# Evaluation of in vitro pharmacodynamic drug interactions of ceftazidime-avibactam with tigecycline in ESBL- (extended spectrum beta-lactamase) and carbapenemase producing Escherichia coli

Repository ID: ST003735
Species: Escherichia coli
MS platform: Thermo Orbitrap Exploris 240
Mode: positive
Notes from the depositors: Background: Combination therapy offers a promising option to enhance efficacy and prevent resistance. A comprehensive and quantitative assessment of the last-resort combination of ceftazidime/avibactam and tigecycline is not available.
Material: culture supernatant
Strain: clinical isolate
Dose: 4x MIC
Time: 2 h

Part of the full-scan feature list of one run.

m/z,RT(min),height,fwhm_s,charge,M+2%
227.1519,5.55,1.6e6,12,1,-
221.0918,5.55,1.2e6,9,-,-
574.3436,5.55,7.9e5,7,1,-
330.2019,5.55,6.4e5,15,-,-
505.2763,5.55,6.4e5,7,-,-
209.1283,5.57,5.5e6,15,1,-
394.1969,5.57,1.9e6,7,1,-
490.1847,5.57,1.3e6,6,1,-
640.4017,5.57,1.1e6,10,-,-
585.3596,5.57,9.4e5,8,-,-
575.3213,5.58,1.8e6,11,1,-
295.1755,5.58,1.2e6,32,-,-
159.0762,5.58,1.0e6,8,-,-
588.3020,5.58,1.0e6,11,1,-
322.1758,5.58,7.9e5,7,-,-
596.3393,5.60,2.2e6,11,-,-
373.1601,5.60,2.2e6,19,-,-
511.2504,5.60,1.8e6,8,1,-
212.1392,5.60,1.8e6,9,1,-
343.2337,5.60,1.6e6,9,-,-
669.3594,5.60,1.2e6,6,1,-
226.1474,5.60,1.0e6,5,-,-
467.2608,5.60,8.5e5,9,-,-
274.1871,5.60,6.9e5,7,-,-
70.0650,5.61,3.8e6,7,1,-
444.2125,5.63,6.2e6,7,1,-
182.0810,5.64,1.2e6,8,-,-
589.3222,5.64,1.0e6,6,1,-
296.1622,5.64,8.6e5,6,-,-
597.3427,5.64,6.6e5,11,1,-
521.2599,5.66,9.2e5,6,1,-
644.3310,5.66,8.6e5,8,1,-
74.0599,5.68,9.4e5,8,-,-
344.1925,5.68,9.1e5,9,-,-
408.2125,5.69,1.1e6,9,1,-
118.0880,5.71,3.3e6,8,-,-
118.0895,5.71,1.4e6,7,-,-
297.1553,5.71,7.6e5,8,-,-
118.0683,5.71,6.9e5,12,-,-
118.0904,5.71,6.2e5,12,-,-
255.1583,5.72,9.0e5,9,-,-
452.2498,5.74,4.9e6,6,1,-
488.3183,5.74,2.0e6,8,1,-
358.1605,5.74,1.5e6,8,1,-
454.2652,5.74,1.1e6,8,-,-
379.2053,5.74,1.0e6,15,-,-
188.0703,5.75,7.0e6,3,-,-
227.1023,5.75,5.3e6,14,1,-
119.0831,5.75,7.5e5,18,-,-
150.0581,5.77,4.1e6,46,-,-
70.0648,5.78,6.9e6,10,-,-
378.2020,5.78,3.7e6,29,-,-
377.1848,5.78,1.2e6,7,1,-
215.1310,5.80,5.0e6,7,-,-
329.1491,5.80,1.5e6,12,1,-
546.3489,5.81,4.4e6,15,1,8
314.2182,5.81,4.4e6,8,1,-
431.2972,5.81,2.3e6,8,1,-
215.1331,5.83,6.7e6,7,-,-
237.1232,5.83,6.1e6,11,1,-
236.1683,5.83,2.0e6,17,-,-
592.3329,5.83,1.3e6,9,1,-
74.0598,5.83,8.4e5,10,-,-
340.1839,5.83,8.1e5,8,-,-
329.1339,5.85,1.9e6,15,1,-
577.2971,5.85,1.4e6,10,1,-
356.1579,5.85,1.3e6,8,-,-
320.1634,5.85,9.6e5,8,-,-
70.0637,5.86,4.8e6,8,1,-
72.0806,5.86,2.0e6,4,-,-
169.1333,5.86,1.6e6,7,-,-
543.2653,5.86,9.4e5,7,-,-
441.2339,5.88,2.7e6,16,1,-
228.4170,5.88,9.4e5,23,-,-
146.1174,5.89,6.6e6,3,-,-
374.2282,5.89,5.0e6,7,1,-
429.2703,5.89,2.4e6,12,-,-
588.3594,5.89,2.4e6,6,1,-
215.1830,5.89,2.1e6,7,1,-
215.0968,5.89,1.8e6,6,1,-
502.3229,5.89,1.6e6,7,-,-
447.2233,5.89,1.2e6,8,-,-
403.2548,5.89,8.4e5,8,-,-
603.3703,5.89,7.0e5,7,1,-
390.2345,5.89,6.3e5,6,-,-
141.0657,5.91,2.8e6,7,-,-
288.1914,5.91,1.9e6,7,1,-
296.1682,5.91,1.7e6,6,-,-
500.2232,5.91,1.4e6,6,1,-
215.1514,5.91,1.1e6,13,-,-
151.0614,5.92,1.9e6,4,-,-
273.1555,5.92,9.2e5,16,-,-
156.0718,5.92,8.9e5,4,-,-
90.0548,5.94,3.5e6,17,-,-
500.3072,5.94,3.0e6,7,1,-
566.3171,5.94,2.1e6,6,1,-
574.3437,5.94,1.8e6,10,1,-
136.0756,5.94,1.2e6,6,-,-
352.1864,5.94,1.1e6,7,-,-
104.0527,5.95,6.2e6,4,-,-
495.2808,5.95,3.5e6,6,1,-
488.3073,5.95,3.5e6,7,1,-
274.1759,5.95,3.4e6,7,1,-
302.1496,5.95,1.8e6,6,-,-
182.0810,5.95,1.5e6,12,-,-
144.1018,5.95,1.2e6,8,-,-
497.2599,5.95,1.2e6,7,1,-
559.3444,5.95,9.0e5,6,-,-
427.2546,5.95,7.3e5,8,-,-
554.3175,5.95,6.6e5,5,-,-
430.2737,5.95,6.1e5,14,-,-
397.2442,5.97,2.9e6,12,1,-
76.0755,5.97,2.0e6,9,-,-
472.2843,5.97,1.5e6,22,-,-
611.3752,5.97,1.3e6,12,-,-
630.3157,5.97,1.3e6,7,1,-
617.3858,5.97,1.1e6,7,1,-
217.0970,5.97,8.3e5,7,-,-
370.1735,5.97,7.9e5,7,-,-
213.1598,5.97,7.4e5,9,-,-
114.0912,5.97,7.2e5,7,-,-
623.3422,5.97,6.2e5,7,-,-
61.0104,5.98,1.5e6,4,-,-
131.1177,6.00,5.3e6,10,-,-
357.2129,6.00,5.1e6,7,1,-
344.1448,6.00,8.9e5,8,-,-
247.1644,6.00,6.6e5,8,-,-
578.3209,6.02,3.1e6,7,1,-
248.1104,6.02,1.4e6,8,-,-
643.3472,6.02,1.0e6,7,1,-
681.3838,6.02,1.0e6,7,1,-
355.1609,6.02,1.0e6,8,-,-
603.3162,6.02,9.0e5,7,-,-
706.3793,6.02,7.4e5,7,1,-
201.1232,6.03,6.5e6,9,1,-
699.3402,6.03,6.2e6,7,1,7
173.1283,6.03,6.0e6,8,1,-
471.2921,6.03,2.4e6,7,1,-
358.1605,6.03,1.9e6,7,1,-
543.3130,6.03,1.8e6,9,1,-
248.1075,6.03,1.5e6,7,-,-
61.7781,6.03,7.0e5,7,-,-
150.0509,6.03,6.7e5,10,-,-
721.3222,6.05,2.3e6,7,1,-
150.0540,6.05,1.9e6,6,-,-
376.1534,6.05,1.3e6,7,-,-
737.2962,6.05,8.6e5,6,1,-
372.1559,6.06,5.3e6,9,1,4
511.2868,6.06,3.1e6,10,1,15
74.0599,6.06,1.1e6,20,-,-
606.3156,6.06,7.8e5,9,-,-
594.3124,6.06,6.4e5,8,-,-
552.2513,6.08,7.6e6,5,1,6
471.2808,6.08,5.9e6,21,-,-
520.2793,6.08,5.5e6,8,1,-
378.2020,6.08,3.8e6,9,-,-
532.2792,6.08,2.7e6,7,1,10
655.3141,6.08,2.6e6,6,1,-
575.3214,6.08,1.8e6,7,1,-
677.2961,6.08,1.7e6,5,-,-
157.0969,6.08,1.0e6,15,-,-
87.0261,6.08,9.4e5,12,-,-
129.1021,6.08,9.0e5,10,-,-
628.2999,6.08,8.7e5,8,1,-
709.3788,6.08,8.5e5,6,-,-
153.0572,6.08,7.4e5,12,-,-
150.0338,6.08,7.4e5,14,-,-
401.1848,6.08,7.2e5,5,-,-
224.1391,6.08,6.2e5,13,-,-
344.1037,6.09,3.7e6,6,1,-
150.0617,6.09,2.3e6,12,-,-
328.1298,6.09,1.9e6,6,-,-
138.0547,6.09,1.6e6,7,-,-
657.3245,6.09,1.0e6,7,1,-
150.0325,6.09,8.6e5,12,-,-
531.2952,6.09,7.7e5,6,-,-
611.2884,6.09,6.8e5,5,-,-
445.2653,6.09,6.6e5,8,-,-
591.3162,6.11,4.5e6,7,1,-
400.1863,6.11,1.2e6,7,-,-
151.0551,6.11,1.1e6,12,-,-
109.0631,6.11,7.5e5,10,-,-
330.2020,6.13,4.3e6,7,1,-
61.0105,6.13,3.0e6,11,-,-
138.0484,6.13,1.7e6,11,-,-
251.1137,6.13,1.6e6,10,-,-
667.3769,6.13,1.4e6,9,-,-
106.0485,6.13,1.3e6,10,-,-
519.2551,6.13,1.0e6,9,1,-
316.1975,6.13,9.6e5,11,-,-
379.2054,6.13,8.6e5,8,-,-
102.0548,6.14,3.9e6,12,-,-
151.0575,6.14,3.3e6,12,-,-
500.3074,6.14,2.1e6,7,-,-
505.2762,6.14,1.3e6,6,1,-
105.0560,6.14,1.2e6,13,-,-
245.1493,6.14,1.1e6,11,-,-
663.3700,6.14,1.1e6,7,1,-
615.3696,6.14,8.6e5,7,-,-
176.0738,6.14,8.4e5,11,-,-
218.1206,6.14,7.3e5,13,-,-
308.1577,6.16,4.8e6,6,1,-
491.2501,6.16,3.5e6,7,1,-
287.1731,6.16,3.3e6,5,-,-
470.2968,6.16,3.0e6,7,1,-
645.3807,6.16,2.8e6,6,1,-
211.1439,6.16,2.8e6,7,1,-
593.3257,6.16,2.5e6,5,1,-
183.1490,6.16,2.2e6,6,-,-
511.3234,6.16,1.1e6,7,1,-
320.1965,6.16,1.0e6,9,-,-
483.2918,6.16,8.1e5,14,-,-
150.0651,6.16,6.7e5,7,-,-
527.1930,6.16,6.7e5,11,-,-
511.2191,6.16,6.5e5,8,-,-
71.5445,6.16,6.4e5,5,-,-
601.3543,6.16,6.1e5,9,-,-
348.2027,6.17,7.0e6,13,1,-
352.1864,6.17,1.6e6,6,1,-
556.3333,6.17,1.4e6,8,1,-
465.2317,6.17,8.7e5,10,-,-
659.3965,6.17,6.9e5,7,-,-
400.2187,6.19,3.3e6,10,1,-
527.2817,6.19,2.0e6,6,1,-
185.1283,6.19,1.2e6,10,-,-
204.1362,6.19,8.2e5,10,-,-
481.2054,6.19,7.1e5,9,-,-
320.1602,6.19,6.8e5,9,-,-
443.2496,6.20,5.4e6,10,1,5
457.2654,6.20,2.9e6,11,1,-
313.1214,6.20,1.3e6,6,-,-
302.2070,6.20,7.5e5,21,-,-
308.1238,6.20,6.8e5,5,-,-
419.1445,6.22,3.8e6,6,1,-
90.0548,6.22,3.4e6,7,-,-
157.1333,6.22,2.8e6,7,1,-
60.0555,6.22,1.4e6,4,-,-
231.0974,6.22,6.4e5,8,-,-
413.2029,6.22,6.4e5,7,-,-
375.1548,6.22,6.4e5,6,-,-
200.1028,6.23,2.0e6,17,-,-
588.3596,6.23,1.4e6,7,1,-
369.2494,6.23,1.2e6,8,1,-
412.1840,6.23,7.4e5,7,-,-
457.2765,6.23,7.0e5,7,-,-
229.1181,6.23,6.2e5,14,-,-
733.4329,6.25,1.2e6,6,1,-
203.1438,6.25,8.2e5,8,-,-
396.2105,6.25,6.1e5,9,-,-
599.3754,6.26,9.1e5,7,1,-
433.2766,6.26,6.2e5,6,-,-
209.1283,6.28,2.0e6,12,1,-
508.2874,6.28,1.0e6,6,-,-
436.2162,6.28,6.4e5,14,-,-
60.0555,6.30,3.4e6,6,-,-
419.2608,6.30,2.0e6,9,1,-
555.2442,6.30,1.3e6,14,1,-
683.3710,6.30,9.0e5,17,1,-
487.1946,6.30,8.2e5,12,1,-
473.2826,6.30,7.9e5,6,-,-
456.2084,6.31,1.1e6,7,-,-
471.2207,6.31,8.4e5,13,-,-
585.3598,6.33,2.6e6,10,1,8
449.2390,6.34,6.8e6,13,1,4
145.1082,6.34,5.0e6,7,1,-
120.0806,6.34,5.0e6,29,-,-
414.2344,6.34,4.2e6,11,1,-
226.1297,6.34,3.7e6,6,1,6
172.0967,6.34,3.1e6,7,1,-
359.1446,6.34,2.9e6,6,1,-
296.1794,6.34,1.9e6,17,-,-
215.1320,6.34,1.5e6,11,-,-
431.2496,6.34,1.1e6,7,-,-
217.1426,6.34,9.9e5,7,-,-
399.2236,6.34,6.5e5,12,-,-
320.1713,6.36,4.8e6,6,1,-
582.3239,6.36,3.3e6,9,1,-
441.2340,6.36,3.1e6,18,1,-
130.0497,6.36,3.0e6,8,-,-
429.2704,6.36,1.7e6,11,-,-
215.1334,6.36,1.4e6,6,-,-
191.1177,6.36,1.0e6,6,-,-
462.2343,6.36,9.6e5,8,1,-
238.1201,6.36,7.1e5,6,-,-
719.4172,6.37,7.6e6,5,1,10
398.1684,6.37,6.1e6,7,1,10
638.3385,6.37,1.9e6,7,1,-
757.3728,6.37,1.1e6,6,1,-
157.0970,6.37,1.0e6,8,-,-
197.1283,6.37,9.8e5,10,-,-
225.1233,6.37,8.3e5,19,-,-
97.0759,6.37,6.2e5,15,-,-
86.0949,6.37,6.1e5,8,-,-
491.2497,6.39,4.4e6,7,1,-
574.3438,6.39,4.3e6,18,1,-
741.3993,6.39,1.8e6,6,1,-
361.2097,6.39,8.9e5,6,-,-
382.1945,6.40,6.8e6,7,1,-
243.1336,6.40,3.7e6,20,1,-
380.1925,6.40,2.8e6,8,1,-
212.0375,6.40,1.2e6,6,-,-
472.2761,6.40,1.1e6,8,-,-
288.1914,6.40,1.1e6,13,1,-
592.3542,6.40,1.1e6,6,1,-
444.2448,6.40,1.0e6,10,-,-
675.3912,6.40,8.4e5,6,1,-
415.2657,6.40,6.1e5,7,-,-
187.1439,6.42,6.2e6,13,1,-
281.1493,6.42,4.2e6,7,1,-
255.1312,6.42,3.4e6,9,1,-
238.1071,6.42,2.0e6,6,-,-
234.1464,6.42,2.0e6,12,-,-
74.0586,6.42,9.4e5,11,-,-
327.1184,6.42,8.3e5,7,-,-
397.2554,6.42,8.1e5,11,1,-
169.1334,6.42,7.4e5,10,-,-
554.3176,6.42,6.2e5,16,-,-
74.0599,6.44,2.4e6,10,-,-
126.0772,6.44,1.5e6,7,-,-
366.2021,6.44,1.3e6,7,1,-
271.1052,6.44,1.2e6,7,-,-
499.2756,6.45,1.8e6,9,1,-
530.3178,6.47,9.2e5,12,1,-
233.1592,6.47,8.4e5,9,-,-
430.1403,6.48,6.2e5,6,-,-
320.1964,6.51,6.6e6,15,1,-
387.2597,6.51,8.6e5,6,-,-
415.2547,6.51,7.9e5,10,-,-
115.0877,6.51,7.6e5,8,-,-
521.2711,6.53,2.0e6,6,1,-
346.1969,6.53,1.8e6,8,1,-
195.0875,6.53,1.7e6,18,-,-
456.2447,6.53,1.4e6,9,1,-
313.1213,6.53,1.3e6,6,-,-
488.2530,6.53,8.9e5,18,1,-
556.3332,6.53,8.4e5,9,-,-
419.2496,6.53,7.9e5,7,-,-
101.0595,6.54,5.3e6,3,-,-
148.0966,6.54,1.5e6,16,-,-
416.1785,6.54,1.3e6,6,1,-
462.2317,6.54,1.0e6,8,-,-
432.1527,6.54,9.4e5,6,-,-
301.1753,6.54,8.1e5,7,-,-
598.3182,6.54,8.1e5,10,1,-
249.1229,6.54,6.6e5,11,-,-
478.2056,6.54,6.3e5,7,-,-
314.2183,6.56,6.8e6,20,1,-
376.1859,6.56,2.6e6,7,1,-
455.2494,6.56,1.2e6,9,-,-
353.1792,6.56,8.7e5,7,-,-
412.1822,6.57,2.1e6,7,1,-
199.1075,6.57,1.1e6,11,-,-
214.1548,6.57,8.2e5,11,-,-
175.1075,6.57,7.2e5,8,-,-
331.1971,6.59,3.9e6,7,1,-
241.1545,6.59,1.2e6,41,-,-
369.1530,6.59,7.7e5,7,-,-
448.2760,6.61,1.9e6,5,1,-
245.1605,6.61,1.6e6,6,-,-
118.0683,6.61,1.3e6,4,-,-
529.2612,6.61,1.2e6,6,-,-
529.2971,6.62,3.6e6,7,1,-
287.1791,6.62,1.1e6,13,-,-
319.2054,6.62,1.0e6,10,-,-
403.2548,6.62,8.9e5,7,-,-
435.2809,6.62,8.4e5,6,-,-
477.2913,6.62,6.7e5,7,-,-
421.2653,6.64,2.3e6,7,1,-
76.0940,6.64,2.1e6,8,-,-
308.1577,6.64,1.2e6,7,1,-
83.0490,6.64,1.2e6,7,-,-
405.1556,6.64,9.8e5,8,-,-
118.0697,6.64,8.9e5,4,-,-
607.3652,6.64,7.8e5,5,-,-
433.2655,6.64,7.4e5,7,-,-
500.3072,6.64,6.0e5,13,-,-
326.1682,6.65,3.2e6,6,1,-
342.1422,6.65,2.6e6,6,1,-
518.3177,6.65,1.4e6,12,1,-
476.2235,6.65,1.4e6,6,1,-
173.1283,6.65,1.0e6,30,-,-
661.3755,6.65,1.0e6,5,-,-
324.1315,6.65,9.8e5,6,-,-
354.1422,6.65,8.6e5,8,-,-
516.3022,6.65,8.3e5,12,-,-
523.2757,6.65,6.8e5,5,-,-
359.1446,6.67,2.9e6,6,1,-
401.1552,6.67,2.4e6,6,1,-
338.1682,6.67,1.2e6,20,1,-
518.2338,6.67,1.0e6,5,1,-
313.1325,6.67,9.3e5,10,-,-
380.1787,6.67,7.2e5,6,-,-
73.0777,6.67,7.0e5,14,-,-
84.0806,6.67,6.8e5,46,-,-
245.1242,6.67,6.5e5,10,-,-
123.1028,6.68,5.0e6,12,-,-
156.0766,6.68,1.4e6,7,-,-
403.1397,6.68,7.5e5,4,-,-
318.2019,6.70,5.8e6,11,-,-
429.2703,6.70,1.7e6,6,1,-
